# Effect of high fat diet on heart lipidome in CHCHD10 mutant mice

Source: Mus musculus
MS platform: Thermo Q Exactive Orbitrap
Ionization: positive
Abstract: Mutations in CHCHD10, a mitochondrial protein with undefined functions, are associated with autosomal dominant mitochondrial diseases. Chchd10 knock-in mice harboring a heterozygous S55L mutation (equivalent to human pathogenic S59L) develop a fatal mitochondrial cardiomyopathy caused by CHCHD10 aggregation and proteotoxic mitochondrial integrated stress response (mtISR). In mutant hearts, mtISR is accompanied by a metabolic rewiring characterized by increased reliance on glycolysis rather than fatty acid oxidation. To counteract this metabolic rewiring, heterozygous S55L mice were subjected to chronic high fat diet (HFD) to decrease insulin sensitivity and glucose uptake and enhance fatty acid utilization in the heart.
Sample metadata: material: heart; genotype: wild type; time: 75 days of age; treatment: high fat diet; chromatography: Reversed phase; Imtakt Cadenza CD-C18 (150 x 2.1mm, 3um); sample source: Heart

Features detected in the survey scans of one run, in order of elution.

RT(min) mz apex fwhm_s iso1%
23.73 1004.862 4.3e6 11 73
23.73 1016.862 2.6e6 10 74
23.73 926.811 1.7e6 8 -
23.73 941.699 1.5e6 8 51
23.73 1049.834 1.2e6 11 -
23.73 874.769 1.0e6 8 -
23.73 1048.831 9.6e5 12 -
23.75 1030.878 3.6e6 10 79
23.75 962.814 1.9e6 12 -
23.75 988.832 1.7e6 8 57
23.75 978.758 1.4e6 13 -
23.75 409.382 8.2e5 16 -
23.75 958.784 6.0e5 14 -
23.75 660.951 3.5e5 8 -
23.77 925.724 5.3e6 10 74
23.77 832.737 3.9e6 13 71
23.77 780.706 3.6e6 12 57
23.77 1173.801 1.6e6 7 80
23.77 426.466 1.5e6 8 -
23.77 967.713 1.2e6 13 85
23.77 1003.770 9.5e5 8 -
23.77 853.726 6.4e5 10 -
23.77 1042.875 6.3e5 13 -
23.79 706.648 1.1e6 8 -
23.79 850.783 5.1e5 16 -
23.81 806.722 5.0e6 12 58
23.81 990.847 3.3e6 13 76
23.81 887.783 7.5e5 6 -
23.81 793.555 6.6e5 11 -
23.83 1032.893 6.0e6 19 -
23.83 1024.830 5.4e6 12 82
23.83 1018.878 4.0e6 11 78
23.83 964.830 3.2e6 10 86
23.83 969.728 1.5e6 19 83
23.83 1056.892 1.1e6 13 -
23.83 1004.773 7.8e5 6 -
23.83 1091.880 7.4e5 8 -
23.83 832.810 5.8e5 7 -
23.83 651.533 5.1e5 5 -
23.85 934.784 3.4e6 14 64
23.85 943.712 2.6e6 8 90
23.85 977.756 1.5e6 13 -
23.85 1058.907 1.1e6 16 62
23.87 908.768 4.7e6 8 49
23.87 920.823 3.4e6 5 60
23.87 894.809 1.5e6 7 61
23.89 946.839 2.7e6 6 64
23.89 1090.877 1.8e6 11 -
23.89 1050.844 1.5e6 17 57
23.89 549.488 1.0e6 7 -
23.89 864.801 9.3e5 5 -
23.91 851.709 3.0e6 7 -
23.91 823.748 2.6e6 10 -
23.91 904.829 2.6e6 12 79
23.91 960.799 1.6e6 18 -
23.91 894.704 1.4e6 14 -
23.93 919.714 5.1e6 11 54
23.93 1036.863 1.7e6 7 -
23.93 573.488 1.5e6 7 -
23.95 928.832 6.7e6 8 50
23.95 916.832 5.7e6 10 59
23.95 575.503 5.2e6 12 44
23.95 855.741 4.2e6 11 -
23.95 856.746 3.8e6 8 18
23.95 915.817 3.6e6 7 -
23.95 890.815 2.7e6 8 66
23.95 979.770 2.0e6 14 -
23.95 829.727 7.2e5 11 -
23.97 910.784 5.1e6 23 74
23.97 858.826 1.4e6 10 -
23.99 1033.896 4.3e6 19 -
23.99 937.803 3.8e6 17 -
23.99 768.664 3.6e6 8 64
23.99 893.698 2.1e6 11 -
24.03 922.688 2.5e6 6 -
24.03 902.728 1.5e6 8 -
24.05 782.722 5.1e6 13 52
24.05 932.762 1.3e6 4 -
24.05 788.614 1.0e6 10 -
24.07 1020.893 5.9e6 11 66
24.07 1026.845 4.6e6 16 68
24.07 809.741 4.5e6 10 -
24.07 990.843 1.4e6 7 -
24.09 808.737 5.4e6 14 -
24.09 991.846 1.7e6 6 -
24.09 933.788 1.4e6 7 -
24.09 651.533 1.2e6 7 -
24.11 945.728 2.7e6 8 57
24.11 925.725 2.1e6 6 -
24.11 1060.924 1.5e6 7 74
24.11 409.382 1.1e6 8 -
24.13 979.843 4.5e6 12 -
24.13 962.814 2.9e6 11 80
24.13 971.742 2.1e6 8 -
24.13 904.776 1.6e6 4 -
24.15 936.799 4.9e6 19 -
24.17 886.861 2.5e6 5 -
24.17 908.775 1.9e6 8 -
24.19 523.472 3.4e6 8 28
24.19 549.487 2.3e6 11 -
24.21 906.849 2.1e6 10 -
24.23 919.850 5.0e6 14 63
24.23 604.537 4.3e6 11 -
24.23 875.716 4.2e6 11 -
24.25 875.859 5.0e6 7 -
24.27 931.851 6.4e6 12 -
24.27 884.777 5.6e6 10 31
24.27 853.725 4.4e6 13 62
24.27 907.797 4.4e6 12 -
24.29 857.759 5.0e6 11 81
24.29 921.728 3.9e6 16 80
24.29 551.503 3.2e6 8 -
24.29 1028.860 3.1e6 20 -
24.29 892.828 2.4e6 6 -
24.29 552.506 1.9e6 8 -
24.31 996.893 6.5e6 14 67
24.31 895.714 3.9e6 14 69
24.31 956.772 3.6e6 10 -
24.31 947.788 2.5e6 5 -
24.31 995.881 2.5e6 10 -
24.33 1020.892 2.3e6 10 66
24.35 1023.912 3.4e6 11 42
24.35 964.830 3.3e6 18 80
24.35 1029.864 2.4e6 12 -
24.35 627.534 1.9e6 12 -
24.37 856.774 1.8e6 6 -
24.37 990.847 1.6e6 8 60
24.37 606.653 1.4e6 10 -
24.37 821.741 9.0e5 7 -
24.37 768.551 4.2e5 5 -
24.39 810.753 6.7e6 12 61
24.39 933.810 1.9e6 14 -
24.39 932.809 1.8e6 7 -
24.39 1048.924 1.3e6 6 -
24.39 893.755 1.2e6 7 -
24.41 1036.924 6.2e6 10 63
24.41 1022.908 4.4e6 12 -
24.41 983.800 2.3e6 10 72
24.41 947.744 1.9e6 8 -
24.41 1007.875 1.3e6 8 -
24.41 894.756 1.2e6 5 -
24.41 814.664 1.2e6 10 -
24.43 940.831 6.6e6 19 92
24.43 973.759 1.8e6 5 83
24.45 1030.877 3.4e6 17 -
24.45 880.776 2.9e6 8 -
24.45 372.319 1.1e6 11 -
24.49 764.572 1.8e6 23 -
24.51 859.776 3.1e6 10 -
24.53 897.728 3.1e6 19 -
24.53 1014.930 3.0e6 7 -
24.53 630.553 2.0e6 5 42
24.55 998.907 5.3e6 12 73
24.55 967.848 2.5e6 25 -
24.57 919.850 4.9e6 17 -
24.57 923.744 4.2e6 14 70
24.57 851.873 2.0e6 10 -
24.59 1013.926 5.1e6 14 -
24.59 894.843 3.5e6 7 -
24.59 575.503 3.1e6 8 -
24.59 908.862 2.8e6 6 -
24.59 898.735 2.6e6 14 -
24.59 629.549 2.4e6 13 -
24.59 823.757 2.0e6 4 -
24.59 1040.896 1.5e6 11 -
24.61 933.787 6.5e6 20 -
24.61 855.739 5.1e6 14 65
24.61 966.846 3.5e6 29 -
24.61 1031.880 2.6e6 19 -
24.61 860.775 1.8e6 7 -
24.61 788.615 7.8e5 12 -
24.63 871.715 1.2e6 10 -
24.67 1037.930 8.4e5 10 -
24.69 600.506 1.7e6 16 -
24.69 870.756 1.1e6 12 -
24.69 1011.911 1.0e6 6 -
24.69 1018.878 6.9e5 8 -
24.71 858.789 4.1e6 8 64
24.71 1024.926 1.7e6 13 -
24.71 975.775 1.3e6 8 42
24.71 946.783 1.2e6 19 -
24.71 915.775 1.1e6 12 72
24.71 834.600 1.0e6 41 -
24.71 974.816 1.0e6 11 33
24.71 768.553 9.7e5 13 -
24.71 889.760 9.1e5 6 -
24.71 814.665 7.9e5 12 -
24.71 760.583 7.8e5 7 -
24.71 894.796 7.3e5 10 -
24.71 1022.908 6.4e5 8 -
24.71 844.737 5.5e5 6 -
24.73 959.802 4.6e6 12 63
24.73 1038.938 2.0e6 13 78
24.73 832.774 1.6e6 8 59
24.73 869.756 8.6e5 5 -
24.73 591.534 6.5e5 5 -
24.73 992.748 6.1e5 6 -
24.73 758.570 4.8e5 5 -
24.73 868.779 4.4e5 7 -
24.75 985.818 2.4e6 11 62
24.75 1032.891 2.3e6 19 76
24.75 895.770 1.8e6 10 -
24.75 921.784 1.6e6 8 -
24.75 996.892 1.4e6 12 -
24.75 993.864 1.2e6 12 -
24.75 906.760 1.1e6 11 -
24.75 796.737 7.5e5 11 -
24.75 1011.834 7.4e5 8 -
24.75 1064.956 7.3e5 8 79
24.75 564.542 6.9e5 11 -
24.75 1019.881 5.2e5 5 -
24.75 1050.939 4.6e5 8 -
24.75 676.998 4.5e5 10 -
24.75 853.724 3.9e5 5 -
24.77 811.757 4.7e5 7 -
24.77 663.948 4.4e5 5 -
24.77 634.539 4.1e5 5 -
24.79 792.552 9.1e5 14 61
24.79 695.572 8.4e5 5 -
24.79 589.555 7.6e5 11 -
24.79 843.778 7.4e5 10 62
24.79 1012.869 7.1e5 6 -
24.79 865.763 6.6e5 8 -
24.79 717.635 4.7e5 5 -
24.79 341.305 4.5e5 10 -
24.79 821.741 4.4e5 10 -
24.81 587.539 1.0e6 8 -
24.81 796.631 8.2e5 13 -
24.81 1058.907 6.9e5 7 -
24.81 977.786 6.7e5 5 -
24.83 834.789 4.9e6 10 54
24.83 968.860 3.3e6 17 63
24.83 631.565 2.8e6 11 52
24.83 1040.957 1.8e6 11 58
24.83 995.880 1.8e6 17 -
24.83 808.774 1.7e6 7 44
24.83 563.539 1.7e6 16 -
24.83 1026.937 1.2e6 11 -
24.83 561.523 1.1e6 6 -
24.83 338.341 5.6e5 164 -
24.83 1020.780 5.5e5 5 -
24.83 869.794 5.4e5 16 -
24.85 1014.939 6.5e6 12 78
24.85 961.818 2.8e6 20 40
24.85 951.776 2.1e6 11 63
24.85 673.590 1.1e6 7 -
24.85 810.599 9.5e5 20 -
24.85 537.523 8.0e5 11 -
24.87 1000.924 4.5e6 12 70
24.87 905.759 2.9e6 25 -
24.87 988.867 2.8e6 12 73
24.87 765.576 1.0e6 7 -
24.87 794.724 4.3e5 12 -
24.89 925.760 4.0e6 13 73
24.89 1027.941 9.8e5 12 -
24.89 1074.894 4.4e5 7 -
24.89 633.573 3.2e5 8 -
24.91 879.732 1.5e6 8 -
24.91 1042.909 9.2e5 12 -
24.91 901.756 7.7e5 8 -
24.93 962.852 4.5e6 14 77
24.93 579.534 4.3e6 11 48
24.93 994.873 2.0e6 18 -
24.93 941.792 1.0e6 13 61
24.95 551.502 2.1e6 8 34
24.95 921.866 2.0e6 18 89
24.95 936.891 1.8e6 11 84
24.95 994.762 1.1e6 8 -
24.95 632.527 7.1e5 18 -
24.95 1014.887 7.0e5 12 -
24.95 860.768 5.3e5 5 -
24.95 921.771 4.5e5 7 -
24.95 863.788 3.3e5 11 -
24.97 915.775 1.1e6 7 -
24.99 899.744 1.9e6 13 62
24.99 391.284 9.9e5 170 -
24.99 1020.781 5.6e5 6 -
24.99 896.812 5.6e5 11 -
24.99 788.616 5.6e5 4 -
24.99 947.788 5.4e5 10 -
24.99 835.605 5.1e5 10 -
24.99 974.816 5.0e5 19 -
24.99 870.752 4.9e5 13 -
24.99 716.631 4.6e5 6 -
24.99 986.822 4.4e5 8 -
25.01 970.877 4.3e6 14 71
25.01 857.756 2.6e6 10 53
25.01 879.744 1.6e6 40 -
25.03 1034.907 2.2e6 17 68
25.03 943.807 1.6e6 10 78
25.03 388.342 7.2e5 170 -
25.03 922.828 4.7e5 13 -
25.03 677.000 3.7e5 17 -
25.03 821.740 3.6e5 10 -
25.03 895.713 3.3e5 11 -
25.03 977.790 3.2e5 11 -
25.05 917.791 1.7e6 11 44
25.05 371.358 1.2e6 10 -
25.05 372.319 1.1e6 167 -
25.05 895.806 9.3e5 12 -
25.05 664.457 7.2e5 145 -
25.05 1013.850 6.3e5 11 -
25.05 1017.942 5.6e5 7 90
25.05 1020.894 4.7e5 16 -
25.05 1022.947 4.6e5 10 94
25.05 796.737 4.0e5 18 -
25.05 662.716 3.7e5 7 -
25.05 649.591 3.6e5 7 -
25.05 1067.976 3.2e5 6 -
25.05 1040.900 3.1e5 12 -
25.05 386.377 3.0e5 7 -
25.07 671.572 3.5e6 8 44
25.07 987.832 1.5e6 12 51
25.07 856.744 6.6e5 12 -
25.07 891.777 6.4e5 14 59
25.07 687.546 4.4e5 6 -
25.07 975.828 4.2e5 13 -
25.07 923.743 3.9e5 35 -
25.07 619.565 3.8e5 6 -
25.07 796.631 3.3e5 13 -
25.07 634.540 3.2e5 67 -
25.09 532.411 7.2e5 142 -
25.09 808.774 5.8e5 8 67
25.09 693.636 4.8e5 7 -
25.09 853.724 3.8e5 28 -
25.09 1181.040 3.7e5 10 -
25.09 834.754 3.2e5 33 73
25.11 866.815 3.1e6 10 56
25.11 897.728 4.9e5 28 45
25.11 865.763 4.2e5 8 59
25.11 1066.969 4.2e5 7 -
25.11 957.787 3.9e5 27 -
25.11 618.513 3.5e5 145 -
25.11 929.756 3.2e5 13 -
25.13 804.779 7.5e5 8 82
25.13 831.801 6.6e5 16 -
25.13 718.648 4.9e5 8 60
25.13 1090.914 4.3e5 7 74
25.13 778.763 4.2e5 7 60
25.13 871.764 3.1e5 14 -
25.13 1156.027 3.0e5 10 -
25.15 589.555 3.2e6 10 47
25.15 867.776 2.7e6 10 60
25.15 1028.956 1.5e6 11 64
25.15 845.794 1.3e6 8 62
25.15 856.810 9.2e5 10 57
25.15 946.916 6.9e5 8 63
25.15 793.556 3.6e5 17 -
25.15 972.932 3.6e5 6 -
25.17 990.885 6.2e6 8 83
25.17 563.539 5.2e6 10 47
25.17 989.847 1.4e6 10 -
25.17 893.792 1.3e6 11 66
25.17 591.570 1.3e6 14 46
25.17 1016.898 1.0e6 12 91
25.17 995.838 8.3e5 7 77
25.17 1023.909 5.5e5 11 -
25.17 1068.986 4.8e5 8 -
25.17 920.900 4.2e5 7 86
25.17 659.597 4.1e5 10 -
25.17 1054.971 3.6e5 12 52
25.17 1005.820 3.5e5 5 -
25.17 776.558 3.3e5 22 -
25.19 963.832 4.9e6 10 -
25.19 537.523 2.2e6 8 41
25.19 841.761 1.8e6 8 69
25.19 1042.971 1.7e6 11 77
25.19 819.777 1.1e6 7 53
25.19 979.807 9.9e5 10 69
25.19 1022.796 7.4e5 8 66
25.19 871.809 6.4e5 10 63
25.19 1048.811 6.1e5 8 44
25.19 570.457 3.3e5 141 -
25.21 1016.956 3.0e6 10 74
25.21 1002.940 2.3e6 10 67
25.21 810.790 2.1e6 7 71
25.21 996.891 1.3e6 19 67
25.21 953.791 1.2e6 8 80
25.21 565.555 1.1e6 10 47
25.21 633.581 1.0e6 8 51
25.21 760.584 5.5e5 10 -
25.21 815.744 4.4e5 6 -
25.21 632.569 3.1e5 13 -
25.21 341.305 3.0e5 106 -
25.23 976.924 2.5e6 8 69
25.23 927.776 1.2e6 8 68
25.23 969.822 1.1e6 11 79
25.23 996.781 8.8e5 8 57
25.23 737.058 6.6e5 139 63
25.23 1022.904 6.1e5 13 -
25.23 768.553 5.4e5 34 -
25.23 792.780 3.4e5 11 -
25.23 526.431 3.4e5 142 -
25.23 924.749 3.1e5 22 -
25.26 992.898 5.2e6 12 63
25.26 990.940 3.4e6 8 74
25.26 948.888 2.4e6 13 49
25.26 950.906 1.2e6 7 52
25.26 607.566 1.2e6 7 37
25.26 579.534 8.9e5 10 40
